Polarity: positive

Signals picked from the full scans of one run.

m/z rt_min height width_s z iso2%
750.517 17.65 5.0e1 5 - -
555.453 17.66 1.5e2 8 - -
643.529 17.66 1.3e2 12 - -
273.161 17.66 1.3e2 26 - -
498.482 17.66 8.2e1 5 - -
455.330 17.66 7.4e1 4 - -
611.609 17.66 6.9e1 5 - -
456.426 17.66 5.9e1 9 - -
985.817 17.66 5.8e1 7 - -
577.515 17.66 1.7e2 3 - -
645.538 17.66 1.7e2 5 - -
656.551 17.66 1.6e2 8 - -
790.238 17.66 1.3e2 3 - -
665.544 17.66 9.7e1 4 - -
753.586 17.66 7.0e1 5 - -
699.578 17.67 1.7e2 9 - -
611.512 17.67 1.7e2 19 - -
504.420 17.67 1.5e2 11 - -
702.546 17.67 1.4e2 4 - -
669.551 17.67 1.3e2 7 - -
682.583 17.67 1.2e2 9 - -
623.517 17.67 1.1e2 5 - -
726.621 17.67 1.1e2 10 - -
683.569 17.67 1.1e2 7 - -
710.604 17.67 1.1e2 5 - -
691.520 17.67 1.0e2 9 - -
556.446 17.68 1.6e2 5 - -
684.565 17.68 1.5e2 4 - -
555.447 17.68 1.5e2 4 - -
595.480 17.68 1.3e2 4 - -
366.312 17.68 1.3e2 47 - -
712.598 17.68 1.3e2 6 - -
469.425 17.68 1.0e2 3 - -
525.405 17.68 1.0e2 4 - -
730.580 17.68 9.8e1 8 - -
716.555 17.68 9.1e1 3 - -
723.599 17.68 8.4e1 7 - -
472.364 17.68 7.0e1 9 - -
727.615 17.68 6.9e1 4 - -
1019.839 17.68 5.8e1 5 - -
788.599 17.68 5.5e1 5 - -
338.334 17.68 5.4e1 7 - -
584.478 17.69 1.5e2 6 - -
516.418 17.69 1.2e2 15 - -
512.495 17.69 9.4e1 4 - -
690.672 17.69 8.4e1 4 - -
733.545 17.69 8.3e1 7 - -
740.636 17.69 8.2e1 6 - -
717.533 17.69 7.8e1 5 - -
719.548 17.69 7.7e1 8 - -
923.731 17.69 5.1e1 5 - -
705.542 17.70 1.2e2 4 - -
704.548 17.70 1.2e2 5 - -
540.429 17.70 1.1e2 8 - -
676.654 17.70 1.1e2 8 - -
693.560 17.70 9.3e1 4 - -
702.675 17.70 6.6e1 5 - -
965.774 17.70 6.5e1 5 - -
418.307 17.70 6.2e1 5 - -
1011.856 17.70 6.1e1 8 - -
1049.866 17.70 4.6e1 4 - -
429.309 17.71 1.7e2 55 - -
640.546 17.71 1.6e2 4 - -
662.626 17.71 1.6e2 3 - -
397.338 17.71 1.4e2 13 - -
423.349 17.71 1.4e2 31 - -
462.378 17.71 1.2e2 12 - -
624.517 17.71 1.0e2 4 - -
422.352 17.71 9.4e1 7 - -
436.367 17.71 8.5e1 23 - -
677.515 17.71 7.6e1 4 - -
639.630 17.71 5.4e1 4 - -
437.372 17.72 1.7e2 7 - -
701.571 17.72 1.4e2 9 - -
596.594 17.72 1.4e2 17 - -
486.385 17.72 9.8e1 15 - -
711.596 17.72 9.7e1 14 - -
422.346 17.72 9.5e1 13 - -
737.591 17.72 8.9e1 3 - -
754.637 17.72 8.6e1 4 - -
790.584 17.72 7.8e1 8 - -
533.350 17.72 7.6e1 7 - -
385.340 17.72 6.7e1 5 - -
979.800 17.72 6.1e1 4 - -
518.432 17.72 1.6e2 9 - -
511.481 17.72 1.4e2 37 - -
670.559 17.72 1.4e2 5 - -
540.532 17.72 1.3e2 10 - -
624.628 17.72 1.2e2 5 - -
488.382 17.72 1.1e2 9 - -
448.362 17.72 9.3e1 5 - -
446.331 17.72 8.4e1 6 - -
394.323 17.72 8.3e1 3 - -
688.653 17.72 7.9e1 4 - -
692.694 17.72 7.5e1 7 - -
432.333 17.72 7.0e1 9 - -
367.307 17.72 5.9e1 8 - -
1007.818 17.72 5.9e1 5 - -
945.769 17.72 5.4e1 4 - -
641.530 17.73 1.5e2 6 - -
558.465 17.73 1.5e2 5 - -
395.329 17.73 1.4e2 5 - -
553.437 17.73 1.4e2 7 - -
553.531 17.73 1.2e2 4 - -
697.587 17.73 1.1e2 4 - -
688.532 17.73 9.9e1 5 - -
713.599 17.73 9.3e1 5 - -
727.593 17.73 7.2e1 3 - -
427.388 17.73 6.8e1 5 - -
1009.842 17.73 6.4e1 8 - -
929.758 17.73 6.2e1 7 - -
1017.839 17.73 6.2e1 3 - -
506.439 17.74 1.7e2 17 - -
685.569 17.74 1.2e2 6 - -
335.273 17.74 1.1e2 4 - -
697.571 17.74 9.9e1 6 - -
436.360 17.74 9.0e1 4 - -
381.316 17.74 8.3e1 13 - -
394.329 17.74 8.1e1 4 - -
693.541 17.74 7.5e1 4 - -
610.177 17.74 6.5e1 12 - -
939.759 17.74 6.5e1 5 - -
1003.832 17.74 6.2e1 5 - -
1015.833 17.74 5.7e1 3 - -
467.415 17.75 1.7e2 9 - -
443.327 17.75 1.7e2 18 - -
631.527 17.75 1.7e2 24 - -
584.482 17.75 1.7e2 4 - -
628.534 17.75 1.6e2 4 - -
438.372 17.75 1.4e2 10 - -
544.459 17.75 1.3e2 5 - -
500.394 17.75 1.1e2 14 - -
426.380 17.75 6.2e1 3 - -
772.609 17.75 5.9e1 4 - -
291.252 17.75 5.1e1 4 - -
577.522 17.76 1.7e2 6 - -
439.383 17.76 1.6e2 57 - -
494.440 17.76 1.6e2 7 - -
629.519 17.76 1.5e2 8 - -
466.405 17.76 1.4e2 30 - -
464.397 17.76 1.4e2 20 - -
530.437 17.76 1.4e2 8 - -
411.352 17.76 1.3e2 13 - -
630.576 17.76 1.2e2 4 - -
450.378 17.76 1.2e2 16 - -
567.551 17.76 1.1e2 3 - -
488.390 17.76 1.1e2 14 - -
740.623 17.76 1.0e2 7 - -
689.531 17.76 8.6e1 4 - -
755.624 17.76 7.0e1 5 - -
982.821 17.76 5.4e1 3 - -
622.604 17.77 1.7e2 4 - -
648.620 17.77 1.7e2 4 - -
660.610 17.77 1.5e2 5 - -
480.428 17.77 1.4e2 5 - -
712.610 17.77 1.4e2 5 - -
512.405 17.77 1.4e2 11 - -
424.354 17.77 1.3e2 5 - -
695.578 17.77 1.0e2 3 - -
446.336 17.77 7.9e1 4 - -
495.360 17.77 7.6e1 4 - -
704.690 17.77 7.5e1 8 - -
716.543 17.77 7.2e1 3 - -
724.610 17.77 6.7e1 4 - -
458.347 17.77 6.6e1 3 - -
1061.886 17.77 5.7e1 4 - -
656.554 17.77 1.6e2 4 - -
698.581 17.77 1.5e2 5 - -
478.411 17.77 1.5e2 33 - -
670.572 17.77 1.4e2 6 - -
702.527 17.77 1.3e2 5 - -
497.380 17.77 1.3e2 9 - -
502.405 17.77 1.1e2 11 - -
420.331 17.77 9.2e1 19 - -
354.277 17.77 5.3e1 7 - -
541.439 17.78 1.7e2 30 - -
673.562 17.78 1.4e2 4 - -
669.562 17.78 1.2e2 9 - -
997.831 17.78 6.0e1 3 - -
949.748 17.78 5.8e1 3 - -
383.321 17.79 1.0e2 10 - -
484.826 17.79 7.9e1 4 - -
445.790 17.81 1.3e2 4 - -
706.552 17.81 8.5e1 5 - -
104.009 17.82 1.3e2 2 - -
115.966 17.82 1.2e2 2 - -
183.954 17.83 1.4e2 4 - -
142.924 17.83 1.4e2 3 - -
284.832 17.84 1.0e2 3 - -
170.960 17.85 6.5e1 3 - -
184.986 17.86 6.6e1 7 - -
130.007 17.87 1.0e2 11 - -
115.964 17.87 5.1e1 4 - -
313.898 17.87 4.6e1 4 - -
285.851 17.88 1.5e2 6 - -
158.001 17.88 1.2e2 15 - -
140.956 17.88 5.2e1 6 - -
253.834 17.88 4.9e1 7 - -
127.967 17.88 3.5e1 5 - -
300.888 17.88 1.2e2 5 - -
